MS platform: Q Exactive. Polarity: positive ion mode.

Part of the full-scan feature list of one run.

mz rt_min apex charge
125.071 0.28 4.7e5 -
104.071 0.61 2.2e5 1
104.071 0.87 2.2e5 -
182.190 0.92 8.3e4 -
840.572 1.44 4.9e5 1
812.543 1.44 4.5e5 1
577.518 1.44 3.3e5 1
814.558 1.44 3.2e5 1
625.518 1.44 2.4e5 1
605.551 1.44 2.1e5 1
339.289 1.44 1.8e5 -
886.555 1.44 1.8e5 -
884.543 1.44 1.8e5 -
864.575 1.44 1.5e5 -
816.575 1.44 1.4e5 -
930.606 1.44 1.4e5 -
865.576 1.44 1.4e5 -
876.558 1.44 1.3e5 -
860.542 1.44 7.0e4 -
887.562 1.46 5.0e5 1
788.542 1.46 4.9e5 1
880.586 1.46 3.8e5 1
654.331 1.46 3.6e5 1
84.507 1.46 3.3e5 -
882.601 1.46 3.3e5 1
943.419 1.46 2.9e5 1
87.734 1.46 2.4e5 -
629.548 1.46 2.4e5 1
603.534 1.46 1.9e5 1
866.586 1.46 1.3e5 -
932.622 1.46 1.2e5 -
100.265 1.46 1.1e5 -
777.556 1.46 8.9e4 -
863.562 1.46 8.6e4 -
92.619 1.46 8.1e4 -
449.337 1.49 5.1e5 -
351.243 1.49 5.0e5 3
719.541 1.49 4.9e5 -
90.177 1.49 4.6e5 -
89.953 1.49 4.6e5 -
